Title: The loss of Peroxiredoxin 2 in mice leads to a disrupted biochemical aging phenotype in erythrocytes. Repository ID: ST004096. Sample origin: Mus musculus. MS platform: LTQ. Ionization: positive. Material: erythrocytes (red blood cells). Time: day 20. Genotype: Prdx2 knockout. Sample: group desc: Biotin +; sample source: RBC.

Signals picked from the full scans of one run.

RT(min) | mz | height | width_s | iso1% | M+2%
6.22 | 649.7 | 2.3e4 | 2 | - | -
6.22 | 583.9 | 1.7e4 | 6 | - | -
6.22 | 264.1 | 1.5e4 | 8 | - | -
6.22 | 670.9 | 1.5e4 | 4 | - | -
6.22 | 430.3 | 1.4e4 | 3 | - | -
6.22 | 416.5 | 1.3e4 | 3 | - | -
6.22 | 472.4 | 1.1e4 | 5 | - | -
6.22 | 952.1 | 1.0e4 | 4 | - | -
6.22 | 833.3 | 5.7e4 | 4 | 83 | -
6.22 | 413.2 | 5.1e4 | 4 | 43 | -
6.22 | 756.5 | 4.4e4 | 4 | 70 | -
6.22 | 304.0 | 4.1e4 | 12 | - | -
6.22 | 294.0 | 2.8e4 | 10 | - | -
6.22 | 748.4 | 2.6e4 | 6 | - | -
6.22 | 336.0 | 2.4e4 | 4 | - | -
6.22 | 405.7 | 2.4e4 | 3 | - | -
6.22 | 388.3 | 2.3e4 | 12 | - | -
6.22 | 377.3 | 2.3e4 | 13 | - | -
6.22 | 734.2 | 2.2e4 | 2 | - | -
6.22 | 239.1 | 2.2e4 | 4 | - | -
6.22 | 638.0 | 2.2e4 | 7 | - | -
6.22 | 364.3 | 2.2e4 | 6 | - | -
6.22 | 498.2 | 2.1e4 | 9 | - | -
6.22 | 458.2 | 1.8e4 | 5 | - | -
6.22 | 352.2 | 1.6e4 | 10 | - | -
6.22 | 870.3 | 1.6e4 | 5 | - | -
6.22 | 736.9 | 1.3e4 | 5 | - | -
6.22 | 554.1 | 1.2e4 | 6 | - | -
6.23 | 828.1 | 5.6e4 | 6 | - | -
6.23 | 479.1 | 3.7e4 | 9 | - | -
6.23 | 439.3 | 3.6e4 | 6 | - | -
6.23 | 904.5 | 3.4e4 | 2 | - | -
6.23 | 714.2 | 3.0e4 | 3 | - | -
6.23 | 850.3 | 3.0e4 | 6 | - | -
6.23 | 797.5 | 3.0e4 | 3 | - | -
6.23 | 318.0 | 2.9e4 | 3 | - | -
6.23 | 318.9 | 2.9e4 | 3 | - | -
6.23 | 301.2 | 2.7e4 | 13 | - | -
6.23 | 427.1 | 2.5e4 | 12 | - | -
6.23 | 802.7 | 2.4e4 | 4 | - | -
6.23 | 344.2 | 2.4e4 | 8 | - | -
6.23 | 532.2 | 2.3e4 | 5 | - | -
6.23 | 306.1 | 2.3e4 | 7 | - | -
6.23 | 482.1 | 2.2e4 | 5 | - | -
6.23 | 235.1 | 2.2e4 | 17 | - | -
6.23 | 100.2 | 2.0e4 | 36 | - | -
6.23 | 282.3 | 1.8e4 | 7 | - | -
6.23 | 530.2 | 1.6e4 | 9 | - | -
6.23 | 537.8 | 1.5e4 | 3 | - | -
6.23 | 844.3 | 1.5e4 | 3 | - | -
6.23 | 777.5 | 1.5e4 | 3 | - | -
6.23 | 687.2 | 1.4e4 | 4 | - | -
6.23 | 342.9 | 1.3e4 | 10 | - | -
6.23 | 688.1 | 1.3e4 | 4 | - | -
6.23 | 138.1 | 7.8e3 | 3 | - | -
6.24 | 362.1 | 3.3e4 | 12 | - | -
6.24 | 510.3 | 2.8e4 | 3 | - | -
6.24 | 898.1 | 2.7e4 | 5 | - | -
6.24 | 457.2 | 2.3e4 | 6 | - | -
6.24 | 495.4 | 2.3e4 | 10 | - | -
6.24 | 320.0 | 2.2e4 | 3 | - | -
6.24 | 450.3 | 2.2e4 | 8 | - | -
6.24 | 531.1 | 1.9e4 | 3 | - | -
6.24 | 529.2 | 1.9e4 | 6 | - | -
6.24 | 363.0 | 1.6e4 | 5 | - | -
6.24 | 556.3 | 1.5e4 | 8 | - | -
6.24 | 492.0 | 1.4e4 | 4 | - | -
6.24 | 930.2 | 1.3e4 | 4 | - | -
6.24 | 543.2 | 1.3e4 | 5 | - | -
6.24 | 249.1 | 1.2e4 | 7 | - | -
6.24 | 824.4 | 5.1e4 | 4 | - | -
6.24 | 862.5 | 4.3e4 | 2 | - | -
6.24 | 864.2 | 3.0e4 | 6 | 42 | -
6.24 | 519.2 | 2.9e4 | 4 | - | -
6.24 | 314.5 | 2.8e4 | 5 | - | -
6.24 | 403.4 | 2.4e4 | 8 | - | -
6.24 | 866.3 | 2.2e4 | 3 | - | -
6.24 | 544.1 | 2.2e4 | 3 | - | -
6.24 | 506.3 | 2.2e4 | 6 | - | -
6.24 | 451.2 | 2.0e4 | 8 | - | -
6.24 | 389.3 | 1.8e4 | 14 | - | -
6.24 | 766.7 | 1.6e4 | 2 | - | -
6.24 | 784.4 | 1.6e4 | 6 | - | -
6.24 | 375.2 | 1.6e4 | 10 | - | -
6.24 | 782.5 | 1.5e4 | 7 | - | -
6.24 | 570.2 | 1.3e4 | 2 | - | -
6.24 | 512.3 | 1.1e4 | 4 | - | -
6.25 | 835.0 | 5.7e4 | 3 | - | -
6.25 | 503.2 | 4.7e4 | 8 | - | -
6.25 | 810.2 | 4.2e4 | 5 | - | -
6.25 | 382.2 | 3.6e4 | 10 | - | -
6.25 | 303.4 | 3.1e4 | 2 | - | -
6.25 | 438.3 | 3.0e4 | 6 | - | -
6.25 | 914.0 | 2.8e4 | 3 | - | -
6.25 | 874.5 | 2.6e4 | 5 | - | -
6.25 | 379.4 | 2.6e4 | 6 | - | -
6.25 | 611.9 | 2.1e4 | 4 | - | -
6.25 | 533.4 | 1.9e4 | 11 | - | -
6.25 | 250.1 | 1.8e4 | 16 | - | -
6.25 | 463.3 | 1.8e4 | 3 | - | -
6.25 | 868.0 | 1.7e4 | 3 | - | -
6.25 | 361.3 | 1.6e4 | 7 | - | -
6.25 | 722.1 | 1.3e4 | 5 | - | -
6.25 | 577.2 | 1.2e4 | 2 | - | -
6.25 | 571.2 | 1.1e4 | 6 | - | -
6.25 | 845.4 | 1.1e4 | 4 | - | -
6.25 | 490.2 | 8.5e3 | 3 | - | -
6.26 | 838.1 | 3.3e4 | 3 | - | -
6.26 | 336.4 | 3.0e4 | 3 | - | -
6.26 | 219.1 | 3.0e4 | 15 | - | -
6.26 | 431.3 | 2.8e4 | 9 | - | -
6.26 | 504.2 | 2.7e4 | 4 | - | -
6.26 | 534.3 | 2.6e4 | 4 | 52 | -
6.26 | 542.2 | 2.2e4 | 7 | - | -
6.26 | 452.3 | 2.0e4 | 5 | - | -
6.26 | 371.3 | 1.7e4 | 7 | - | -
6.26 | 846.4 | 1.7e4 | 3 | - | -
6.26 | 840.7 | 1.7e4 | 8 | - | -
6.26 | 345.1 | 1.7e4 | 13 | - | -
6.26 | 381.4 | 1.5e4 | 4 | - | -
6.26 | 646.3 | 1.4e4 | 3 | - | -
6.26 | 609.1 | 1.4e4 | 7 | - | -
6.26 | 686.2 | 1.1e4 | 7 | - | -
6.26 | 827.7 | 4.7e4 | 7 | - | -
6.26 | 800.8 | 3.1e4 | 2 | - | -
6.26 | 449.5 | 2.9e4 | 4 | - | -
6.26 | 322.2 | 2.8e4 | 9 | - | -
6.26 | 502.0 | 1.8e4 | 5 | - | -
6.26 | 499.1 | 1.8e4 | 7 | - | -
6.26 | 547.3 | 1.6e4 | 8 | - | -
6.26 | 696.3 | 1.6e4 | 2 | - | -
6.26 | 847.6 | 1.6e4 | 5 | - | -
6.26 | 624.3 | 1.4e4 | 3 | - | -
6.26 | 545.3 | 1.3e4 | 4 | - | -
6.26 | 536.1 | 1.3e4 | 3 | - | -
6.26 | 524.0 | 1.3e4 | 4 | - | -
6.26 | 796.4 | 1.2e4 | 6 | - | -
6.26 | 705.1 | 1.2e4 | 2 | - | -
6.26 | 514.2 | 1.1e4 | 4 | - | -
6.26 | 718.4 | 9.6e3 | 4 | - | -
6.26 | 493.4 | 8.1e3 | 2 | - | -
6.27 | 780.4 | 4.9e4 | 2 | 29 | -
6.27 | 772.4 | 2.9e4 | 2 | - | -
6.27 | 218.1 | 2.3e4 | 4 | - | -
6.27 | 540.1 | 2.3e4 | 4 | - | -
6.27 | 914.2 | 2.3e4 | 2 | 76 | -
6.27 | 425.0 | 2.1e4 | 3 | - | -
6.27 | 894.2 | 2.0e4 | 3 | - | -
6.27 | 663.4 | 1.7e4 | 2 | - | -
6.27 | 266.1 | 1.6e4 | 8 | - | -
6.27 | 480.0 | 1.5e4 | 5 | - | -
6.27 | 630.5 | 1.5e4 | 4 | - | -
6.27 | 891.3 | 1.5e4 | 2 | - | -
6.27 | 820.4 | 1.4e4 | 3 | - | -
6.27 | 884.6 | 1.4e4 | 2 | - | -
6.27 | 862.1 | 1.4e4 | 2 | - | -
6.27 | 277.3 | 1.3e4 | 3 | - | -
6.27 | 374.1 | 1.2e4 | 2 | - | -
6.27 | 653.5 | 1.2e4 | 4 | - | -
6.27 | 890.3 | 1.1e4 | 4 | - | -
6.27 | 736.3 | 8.7e3 | 4 | - | -
6.27 | 791.6 | 8.3e3 | 3 | - | -
6.28 | 224.0 | 4.6e4 | 26 | - | -
6.28 | 280.1 | 3.9e4 | 14 | - | -
6.28 | 834.3 | 3.6e4 | 3 | 84 | -
6.28 | 432.4 | 3.5e4 | 9 | - | -
6.28 | 316.2 | 2.9e4 | 2 | - | -
6.28 | 320.3 | 2.9e4 | 4 | - | -
6.28 | 876.3 | 2.8e4 | 4 | 56 | -
6.28 | 540.3 | 2.7e4 | 3 | - | -
6.28 | 314.2 | 2.4e4 | 6 | - | -
6.28 | 290.1 | 2.2e4 | 3 | - | -
6.28 | 288.1 | 2.1e4 | 20 | - | -
6.28 | 586.3 | 1.9e4 | 12 | - | -
6.28 | 502.5 | 1.8e4 | 3 | - | -
6.28 | 522.0 | 1.7e4 | 4 | - | -
6.28 | 525.4 | 1.5e4 | 4 | - | -
6.28 | 444.3 | 1.2e4 | 3 | - | -
6.28 | 373.1 | 1.2e4 | 6 | - | -
6.28 | 662.2 | 1.1e4 | 3 | - | -
6.28 | 920.5 | 8.3e3 | 2 | - | -
6.28 | 476.3 | 3.8e4 | 1 | - | -
6.28 | 212.1 | 3.7e4 | 18 | - | -
6.28 | 477.4 | 3.4e4 | 4 | - | -
6.28 | 305.7 | 1.7e4 | 5 | - | -
6.28 | 873.3 | 1.6e4 | 2 | - | -
6.28 | 921.3 | 1.4e4 | 2 | 53 | -
6.28 | 718.7 | 1.3e4 | 3 | - | -
6.28 | 600.3 | 1.2e4 | 4 | - | -
6.28 | 448.3 | 1.1e4 | 5 | - | -
6.29 | 302.1 | 3.3e4 | 6 | - | -
6.29 | 191.1 | 3.0e4 | 14 | - | -
6.29 | 413.2 | 2.5e4 | 3 | - | -
6.29 | 439.0 | 2.4e4 | 2 | - | -
6.29 | 315.1 | 1.8e4 | 14 | - | -
6.29 | 328.0 | 1.8e4 | 2 | - | -
6.29 | 872.3 | 1.6e4 | 2 | - | -
6.29 | 584.1 | 1.4e4 | 3 | - | -
6.30 | 546.1 | 4.3e4 | 2 | - | -
6.30 | 329.8 | 3.4e4 | 4 | - | -
6.30 | 255.1 | 3.2e4 | 26 | - | -
6.30 | 304.8 | 2.7e4 | 3 | - | -
6.30 | 804.1 | 2.2e4 | 4 | - | -
6.30 | 837.3 | 1.5e4 | 2 | - | -
6.30 | 252.1 | 1.3e4 | 15 | - | -
6.30 | 358.1 | 7.6e3 | 4 | - | -
6.30 | 457.9 | 7.3e3 | 2 | - | -
6.30 | 323.3 | 5.4e4 | 18 | - | -
6.30 | 162.4 | 2.6e4 | 4 | - | -
6.30 | 231.0 | 2.2e4 | 14 | - | -
6.30 | 312.0 | 1.2e4 | 3 | - | -
6.30 | 373.3 | 1.1e4 | 10 | - | -
6.31 | 410.3 | 5.0e4 | 3 | - | -
6.31 | 192.0 | 3.0e4 | 7 | - | -
6.31 | 271.1 | 3.0e4 | 25 | - | -
6.31 | 292.1 | 2.5e4 | 3 | - | -
6.31 | 258.1 | 1.7e4 | 10 | - | -
6.32 | 322.6 | 2.5e4 | 4 | - | -
6.32 | 340.7 | 2.4e4 | 5 | - | -
6.32 | 310.0 | 2.2e4 | 2 | - | -
6.32 | 244.1 | 1.9e4 | 12 | - | -
6.32 | 291.2 | 1.5e4 | 2 | - | -
6.32 | 495.2 | 1.2e4 | 7 | - | -
6.32 | 577.9 | 9.4e3 | 4 | - | -
6.32 | 347.0 | 9.4e3 | 3 | - | -
6.32 | 684.2 | 5.9e3 | 2 | - | -
6.32 | 130.2 | 4.1e4 | 11 | - | -
6.32 | 262.0 | 2.4e4 | 10 | - | -
6.32 | 356.3 | 2.3e4 | 4 | - | -
6.32 | 233.1 | 2.2e4 | 18 | - | -
6.32 | 242.1 | 1.7e4 | 20 | - | -
6.32 | 453.2 | 1.1e4 | 8 | - | -
6.32 | 496.1 | 7.9e3 | 4 | - | -
6.32 | 465.6 | 6.4e3 | 4 | - | -
6.32 | 379.1 | 6.4e3 | 8 | - | -
6.32 | 464.6 | 6.2e3 | 4 | - | -
6.33 | 123.1 | 4.9e4 | 35 | - | -
6.33 | 171.2 | 4.9e4 | 38 | - | -
6.33 | 245.2 | 4.4e4 | 9 | - | -
6.33 | 409.3 | 3.3e4 | 2 | - | -
6.33 | 230.1 | 2.8e4 | 6 | - | -
6.33 | 274.0 | 2.5e4 | 6 | - | -
6.33 | 228.1 | 2.2e4 | 9 | - | -
6.33 | 241.1 | 2.2e4 | 14 | - | -
6.33 | 340.2 | 2.1e4 | 4 | - | -
6.33 | 216.1 | 2.1e4 | 19 | - | -
6.33 | 321.2 | 1.6e4 | 3 | - | -
6.33 | 335.3 | 1.6e4 | 8 | - | -
6.33 | 374.2 | 1.4e4 | 6 | - | -
6.33 | 365.2 | 1.2e4 | 2 | - | -
6.34 | 114.2 | 4.0e4 | 32 | - | -
6.34 | 256.2 | 3.2e4 | 9 | - | -
6.34 | 232.0 | 2.6e4 | 20 | - | -
6.34 | 215.1 | 2.6e4 | 18 | - | -
6.34 | 225.1 | 2.5e4 | 28 | - | -
6.34 | 289.0 | 2.1e4 | 12 | - | -
6.34 | 243.1 | 2.1e4 | 14 | - | -
6.34 | 190.1 | 2.0e4 | 24 | - | -
6.34 | 253.1 | 1.8e4 | 26 | - | -
6.34 | 238.1 | 1.8e4 | 7 | - | -
6.34 | 317.1 | 1.6e4 | 13 | - | -
6.34 | 332.2 | 1.6e4 | 2 | - | -
6.34 | 366.2 | 1.5e4 | 4 | - | -
6.34 | 374.6 | 1.4e4 | 3 | - | -
6.34 | 341.4 | 1.2e4 | 5 | - | -
6.34 | 348.0 | 1.1e4 | 5 | - | -
6.34 | 360.1 | 7.9e3 | 3 | - | -
6.34 | 360.8 | 6.6e3 | 2 | - | -
6.34 | 385.3 | 3.1e4 | 10 | - | -
6.34 | 400.4 | 1.7e4 | 8 | - | -
6.34 | 425.3 | 1.3e4 | 2 | - | -
6.35 | 223.1 | 3.9e4 | 36 | - | -
6.35 | 363.6 | 2.7e4 | 7 | 37 | -
6.35 | 305.1 | 1.1e4 | 4 | - | -
6.35 | 414.4 | 9.0e3 | 3 | - | -
6.35 | 106.2 | 8.9e3 | 9 | - | -
6.35 | 446.8 | 8.0e3 | 2 | - | -
6.35 | 528.5 | 6.1e3 | 5 | - | -
6.36 | 299.1 | 2.9e4 | 22 | - | -
6.36 | 272.1 | 2.7e4 | 10 | - | -
6.36 | 141.2 | 1.7e4 | 31 | - | -
6.36 | 416.6 | 1.3e4 | 3 | - | -
6.36 | 433.3 | 1.3e4 | 5 | - | -
6.36 | 333.1 | 1.2e4 | 4 | - | -
6.36 | 389.3 | 8.6e3 | 6 | - | -
6.36 | 350.3 | 8.3e3 | 5 | - | -
6.36 | 108.2 | 6.9e3 | 2 | - | -
6.36 | 368.5 | 3.3e4 | 5 | - | -
6.36 | 284.2 | 2.4e4 | 12 | - | -
6.36 | 251.1 | 2.2e4 | 21 | - | -
6.36 | 254.1 | 1.8e4 | 14 | - | -
6.36 | 282.1 | 1.7e4 | 9 | - | -
6.36 | 263.1 | 1.6e4 | 18 | - | -
6.36 | 376.3 | 1.4e4 | 11 | - | -
6.37 | 193.2 | 3.3e4 | 24 | - | -
6.37 | 353.5 | 2.5e4 | 3 | - | -
6.37 | 227.1 | 2.5e4 | 20 | - | -
6.37 | 286.1 | 2.5e4 | 21 | - | -
6.37 | 125.2 | 1.6e4 | 20 | - | -
6.37 | 312.3 | 1.6e4 | 4 | - | -
6.37 | 116.2 | 1.4e4 | 30 | - | -
6.37 | 291.1 | 1.0e4 | 3 | - | -
6.38 | 184.1 | 5.2e4 | 20 | - | -
6.38 | 183.1 | 4.2e4 | 26 | - | -
6.38 | 295.1 | 2.9e4 | 12 | - | -
6.38 | 285.1 | 2.6e4 | 21 | - | -
6.38 | 259.9 | 2.5e4 | 24 | - | -
6.38 | 220.1 | 2.5e4 | 20 | - | -
6.38 | 425.9 | 2.2e4 | 4 | - | -
6.38 | 390.5 | 1.8e4 | 6 | - | -
6.38 | 475.3 | 6.0e3 | 2 | - | -
6.38 | 468.1 | 5.9e3 | 6 | - | -
6.38 | 127.2 | 3.0e4 | 27 | - | -
6.38 | 410.3 | 2.9e4 | 5 | - | -
6.38 | 337.9 | 2.8e4 | 8 | - | -
6.38 | 329.3 | 2.4e4 | 5 | - | -
6.38 | 188.0 | 2.4e4 | 16 | - | -
6.38 | 287.1 | 2.4e4 | 17 | - | -
6.38 | 158.2 | 1.7e4 | 26 | - | -
6.38 | 442.0 | 6.0e3 | 2 | - | -
6.39 | 419.0 | 3.3e4 | 4 | - | -
6.39 | 309.0 | 1.8e4 | 15 | - | -
6.39 | 482.8 | 1.8e4 | 7 | - | -
6.39 | 408.3 | 1.5e4 | 2 | - | -
6.39 | 421.9 | 6.7e3 | 2 | - | -
6.39 | 496.9 | 6.5e3 | 4 | - | -
6.40 | 134.2 | 1.8e4 | 17 | - | -
6.40 | 270.4 | 1.5e4 | 9 | - | -
6.40 | 140.2 | 1.3e4 | 20 | - | -
6.40 | 440.9 | 6.6e3 | 5 | - | -
6.40 | 410.9 | 3.7e4 | 3 | - | -
6.40 | 418.2 | 1.6e4 | 4 | - | -
6.40 | 364.9 | 1.4e4 | 3 | - | -
6.40 | 332.1 | 1.2e4 | 6 | - | -
6.40 | 424.4 | 7.3e3 | 5 | - | -
6.40 | 361.5 | 6.6e3 | 5 | - | -
6.41 | 136.2 | 5.8e4 | 17 | - | -
6.41 | 124.1 | 5.5e4 | 33 | - | -
6.41 | 313.0 | 3.4e4 | 9 | - | -
6.41 | 297.1 | 3.1e4 | 23 | - | -
6.41 | 162.1 | 2.8e4 | 20 | - | -
6.41 | 115.2 | 2.1e4 | 25 | - | -
6.41 | 154.2 | 1.4e4 | 20 | - | -
6.41 | 377.4 | 1.3e4 | 9 | - | -
6.41 | 327.1 | 1.3e4 | 8 | - | -
6.41 | 156.2 | 1.3e4 | 21 | - | -
6.41 | 409.7 | 1.3e4 | 2 | - | -
6.41 | 142.2 | 1.3e4 | 15 | - | -
6.41 | 606.9 | 7.8e3 | 8 | - | -
6.41 | 378.6 | 6.2e3 | 8 | - | -
6.42 | 170.1 | 3.9e4 | 21 | - | -
6.42 | 336.3 | 3.1e4 | 3 | - | -
6.42 | 211.0 | 3.1e4 | 26 | - | -
6.42 | 213.0 | 3.1e4 | 28 | - | -
6.42 | 281.1 | 2.8e4 | 8 | - | -
6.42 | 269.2 | 2.3e4 | 16 | - | -
6.42 | 146.2 | 2.1e4 | 17 | - | -
6.42 | 159.2 | 2.1e4 | 27 | - | -
6.42 | 364.1 | 1.7e4 | 3 | - | -
6.42 | 144.2 | 1.4e4 | 22 | - | -
6.42 | 425.2 | 1.3e4 | 3 | - | -
6.42 | 312.0 | 1.3e4 | 13 | - | -
6.42 | 341.2 | 9.8e3 | 3 | - | -
6.42 | 380.2 | 7.5e3 | 5 | - | -
6.42 | 431.2 | 7.2e3 | 4 | - | -
6.42 | 122.2 | 9.4e3 | 8 | - | -
6.42 | 434.3 | 7.5e3 | 2 | - | -
6.43 | 178.1 | 4.0e4 | 37 | - | -
6.43 | 153.1 | 3.3e4 | 45 | - | -
6.43 | 157.1 | 2.6e4 | 48 | - | -
6.43 | 374.7 | 1.4e4 | 2 | - | -
6.43 | 432.3 | 8.3e3 | 4 | - | -
6.44 | 214.1 | 2.1e4 | 15 | - | -
6.44 | 363.2 | 1.8e4 | 3 | - | -
6.44 | 118.2 | 1.4e4 | 32 | - | -
6.44 | 524.4 | 6.3e3 | 2 | - | -
6.44 | 805.6 | 1.0e4 | 5 | - | -
6.44 | 365.2 | 6.5e3 | 5 | - | -
6.44 | 379.4 | 6.4e3 | 4 | - | -
6.44 | 352.3 | 6.4e3 | 2 | - | -
6.45 | 370.3 | 2.7e4 | 13 | - | -
6.45 | 412.1 | 2.7e4 | 2 | - | -
6.45 | 138.2 | 1.9e4 | 30 | - | -
6.45 | 526.2 | 1.7e4 | 11 | - | -
6.45 | 128.2 | 1.5e4 | 26 | - | -
6.45 | 378.1 | 1.4e4 | 10 | - | -
6.45 | 270.2 | 1.1e4 | 13 | - | -
6.47 | 375.3 | 3.0e4 | 15 | - | -
6.47 | 145.1 | 2.9e4 | 26 | - | -
6.47 | 374.2 | 7.7e3 | 10 | - | -
6.49 | 131.2 | 1.9e4 | 29 | - | -
6.49 | 353.1 | 7.7e3 | 9 | - | -
6.49 | 137.2 | 2.8e4 | 26 | - | -
6.49 | 806.3 | 8.6e3 | 5 | - | -
6.49 | 111.2 | 7.1e3 | 19 | - | -
6.49 | 423.1 | 6.3e3 | 2 | - | -
6.49 | 433.0 | 6.0e3 | 7 | - | -
6.50 | 410.0 | 1.5e4 | 3 | - | -
6.51 | 540.1 | 6.7e3 | 5 | - | -
6.51 | 496.9 | 5.9e3 | 4 | - | -
